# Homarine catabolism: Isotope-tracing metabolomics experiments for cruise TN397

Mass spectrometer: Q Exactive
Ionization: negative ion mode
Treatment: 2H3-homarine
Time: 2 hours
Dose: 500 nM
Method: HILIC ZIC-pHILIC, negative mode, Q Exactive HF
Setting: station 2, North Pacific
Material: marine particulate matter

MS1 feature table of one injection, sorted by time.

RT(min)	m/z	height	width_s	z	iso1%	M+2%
7.22	87.044	4.0e5	46	-	-	-
7.22	298.957	1.4e5	33	-	-	-
7.24	93.019	4.9e4	10	-	-	-
7.25	109.941	3.8e4	22	-	-	-
7.27	146.045	1.6e5	16	-	-	-
7.27	154.946	6.7e4	46	-	-	-
7.27	82.960	5.9e4	30	-	-	-
7.27	62.012	4.3e4	9	-	-	-
7.27	129.018	3.8e4	8	-	-	-
7.28	61.017	4.4e5	7	-	-	-
7.28	162.041	3.4e5	30	-	-	-
7.28	142.040	5.7e4	11	-	-	-
7.30	80.916	4.9e5	5	-	-	-
7.30	226.083	5.2e4	10	-	-	-
7.30	123.917	3.9e4	5	-	-	-
7.31	96.984	1.3e5	36	-	-	-
7.31	61.027	7.6e4	11	-	-	-
7.31	302.001	6.8e4	13	-	-	-
7.31	150.030	5.2e4	11	-	-	-
7.31	169.051	5.1e4	5	-	-	-
7.31	337.906	4.7e4	5	-	-	-
7.31	167.053	4.0e4	5	-	-	-
7.33	471.943	4.3e4	11	-	-	-
7.34	66.008	5.2e5	6	-	-	-
7.34	154.061	7.8e4	8	-	-	-
7.34	151.062	7.6e4	11	-	-	-
7.34	225.089	7.1e4	8	-	-	-
7.34	164.082	6.9e4	16	-	-	-
7.34	117.019	6.8e4	10	-	-	-
7.34	112.051	6.7e4	14	-	-	-
7.34	126.030	6.6e4	9	-	-	-
7.34	84.027	6.5e4	16	-	-	-
7.34	79.029	6.4e4	13	-	-	-
7.34	83.043	6.4e4	11	-	-	-
7.34	178.061	5.5e4	13	-	-	-
7.34	192.088	5.2e4	9	-	-	-
7.34	108.044	4.9e4	10	-	-	-
7.34	112.014	4.9e4	24	-	-	-
7.34	137.054	4.7e4	6	-	-	-
7.34	149.082	4.2e4	5	-	-	-
7.34	218.104	4.0e4	6	-	-	-
7.36	115.029	5.3e4	8	-	-	-
7.39	201.078	6.2e4	11	-	-	-
7.39	119.035	5.7e4	21	-	-	-
7.39	134.046	4.9e4	8	-	-	-
7.39	199.170	4.9e4	14	-	-	-
7.39	117.045	4.4e4	5	-	-	-
7.39	199.073	4.1e4	9	-	-	-
7.42	129.055	4.9e4	35	-	-	-
7.43	222.970	4.3e4	15	-	-	-
7.45	80.011	3.9e4	5	-	-	-
7.48	150.016	5.5e4	13	-	-	-
7.49	214.080	9.8e4	24	-	-	-
7.52	283.130	6.5e4	19	-	-	-
7.52	82.960	5.8e4	7	-	-	-
7.52	239.113	3.8e4	5	-	-	-
7.54	235.911	5.1e5	9	-	-	-
7.54	233.913	3.6e5	7	-	-	-
7.54	237.909	3.1e5	9	-	-	-
7.54	123.917	4.2e4	9	-	-	-
7.55	203.082	1.4e5	17	-	-	-
7.55	61.004	8.5e4	8	-	-	-
7.58	61.011	6.4e4	10	-	-	-
7.60	76.987	3.1e5	9	-	-	-
7.63	135.067	5.7e5	5	-	-	-
7.63	95.024	5.4e5	8	-	-	-
7.63	175.062	5.2e5	4	-	-	-
7.63	147.067	4.6e5	4	-	-	-
7.63	108.056	4.5e5	4	-	-	-
7.63	160.062	4.1e5	6	-	-	-
7.63	98.024	4.0e5	7	-	-	-
7.63	84.019	4.0e5	5	-	-	-
7.63	177.078	3.9e5	5	-	-	-
7.63	108.019	3.8e5	4	-	-	-
7.63	138.066	3.5e5	4	-	-	-
7.63	69.008	3.3e5	5	-	-	-
7.63	67.029	3.2e5	4	-	-	-
7.63	202.073	3.2e5	4	-	-	-
7.63	134.071	2.9e5	4	-	-	-
7.63	146.071	2.6e5	5	-	-	-
7.63	113.035	2.5e5	3	-	-	-
7.63	189.078	2.3e5	4	-	-	-
7.63	172.062	2.2e5	5	-	-	-
7.63	104.024	2.1e5	5	-	-	-
7.63	184.062	2.1e5	6	-	-	-
7.63	161.046	1.9e5	3	-	-	-
7.63	94.040	1.8e5	5	-	-	-
7.63	152.046	1.8e5	5	-	-	-
7.63	200.094	1.8e5	9	-	-	-
7.63	137.035	1.8e5	8	-	-	-
7.63	98.035	1.7e5	10	-	-	-
7.63	119.024	1.7e5	16	-	-	-
7.63	160.051	1.7e5	10	-	-	-
7.63	216.089	1.6e5	8	-	-	-
7.63	96.008	1.5e5	8	-	-	-
7.63	138.030	1.5e5	16	-	-	-
7.63	127.050	1.5e5	8	-	-	-
7.63	173.046	1.5e5	9	-	-	-
7.63	133.059	1.3e5	5	-	-	-
7.63	140.046	1.2e5	7	-	-	-
7.63	110.024	1.2e5	17	-	-	-
7.63	101.035	1.1e5	8	-	-	-
7.63	92.032	8.7e4	13	-	-	-
7.63	79.029	5.7e4	7	-	-	-
7.64	61.027	1.2e5	19	-	-	-
7.64	155.082	1.1e5	15	-	-	-
7.67	305.679	5.7e4	11	-	-	-
7.67	123.917	5.1e4	10	-	-	-
7.69	290.007	8.9e4	55	-	-	-
7.69	207.961	8.9e4	9	-	-	-
7.69	209.959	8.6e4	22	-	-	-
7.71	184.822	9.2e4	25	-	-	-
7.72	61.115	3.3e5	32	-	-	-
7.72	301.889	2.4e5	19	-	-	-
7.72	152.001	1.2e5	24	-	-	-
7.72	107.037	9.8e4	37	-	-	-
7.74	180.052	7.9e4	10	-	-	-
7.74	133.040	7.9e4	5	-	-	-
7.74	262.739	7.7e4	7	-	-	-
7.75	63.999	1.1e5	49	-	-	-
7.75	101.035	6.5e4	12	-	-	-
7.77	115.075	2.8e5	49	-	-	-
7.77	80.955	1.1e5	9	-	-	-
7.77	72.992	8.2e4	9	-	-	-
7.77	117.091	6.5e4	23	-	-	-
7.77	81.104	5.8e4	9	-	-	-
7.78	301.683	1.0e5	35	-	-	-
7.78	264.737	7.0e4	7	-	-	-
7.80	61.027	1.3e5	51	-	-	-
7.80	214.080	1.0e5	28	-	-	-
7.80	78.905	8.7e4	7	-	-	-
7.80	73.016	7.9e4	6	-	-	-
7.81	93.033	3.1e5	252	-	-	-
7.81	160.842	1.4e5	13	-	-	-
7.81	292.005	9.8e4	18	-	-	-
7.83	182.824	2.7e5	19	-	-	-
7.83	180.826	1.2e5	21	-	-	-
7.84	180.841	2.5e5	46	-	-	-
7.86	76.987	2.1e5	13	-	-	-
7.86	108.019	2.1e5	4	-	-	-
7.86	177.077	1.5e5	12	-	-	-
7.86	61.998	1.5e5	35	-	-	-
7.86	94.029	1.2e5	12	-	-	-
7.88	61.004	1.3e5	26	-	-	-
7.88	61.036	1.3e5	56	-	-	-
7.88	154.087	6.0e4	9	-	-	-
7.89	178.843	2.5e5	47	-	-	-
7.89	61.036	1.4e5	27	-	-	-
7.89	78.931	8.5e4	8	-	-	-
7.89	188.093	6.1e4	17	-	-	-
7.90	77.968	7.8e4	36	-	-	-
7.92	94.913	1.0e5	19	-	-	-
7.92	78.905	9.6e4	25	-	-	-
7.93	172.062	1.3e5	13	-	-	-
7.93	80.902	1.1e5	24	-	-	-
7.93	279.920	1.1e5	20	-	-	-
7.93	96.911	9.7e4	39	-	-	-
7.95	87.044	3.6e5	77	-	-	-
7.95	277.922	2.2e5	17	-	-	-
7.95	168.049	1.4e5	51	-	-	-
7.95	78.931	9.1e4	32	-	-	-
7.95	115.039	6.0e4	4	-	-	-
7.96	80.929	1.2e5	23	-	-	-
7.96	275.924	9.6e4	20	-	-	-
7.96	109.005	7.9e4	8	-	-	-
7.96	114.935	7.7e4	7	-	-	-
7.96	226.919	5.2e4	13	-	-	-
7.98	61.969	7.5e4	6	-	-	-
7.98	79.956	7.2e4	7	-	-	-
7.98	212.235	4.5e4	6	-	-	-
7.99	136.051	5.6e5	14	-	-	-
7.99	122.035	4.7e5	8	-	-	-
7.99	133.051	4.4e5	12	-	-	-
7.99	95.024	3.8e5	38	-	-	-
7.99	90.009	3.1e5	12	-	-	-
7.99	175.062	3.0e5	4	-	-	-
7.99	80.877	3.0e5	9	-	-	-
7.99	157.051	2.9e5	8	-	-	-
7.99	74.993	2.9e5	6	-	-	-
7.99	135.067	2.8e5	6	-	-	-
7.99	159.067	2.6e5	25	-	-	-
7.99	78.881	2.5e5	19	-	-	-
7.99	84.019	1.8e5	9	-	-	-
7.99	78.954	1.7e5	18	-	-	-
7.99	161.046	1.7e5	6	-	-	-
7.99	184.062	1.6e5	6	-	-	-
7.99	113.035	1.5e5	25	-	-	-
7.99	90.970	1.5e5	11	-	-	-
7.99	80.902	1.2e5	21	-	-	-
7.99	98.035	1.2e5	19	-	-	-
7.99	104.024	1.1e5	28	-	-	-
7.99	135.055	1.1e5	14	-	-	-
7.99	160.051	1.1e5	14	-	-	-
7.99	152.046	1.1e5	9	-	-	-
7.99	137.046	1.0e5	14	-	-	-
7.99	127.050	9.2e4	14	-	-	-
7.99	187.062	9.1e4	9	-	-	-
7.99	139.050	8.5e4	31	-	-	-
7.99	174.078	7.9e4	12	-	-	-
7.99	78.905	7.8e4	20	-	-	-
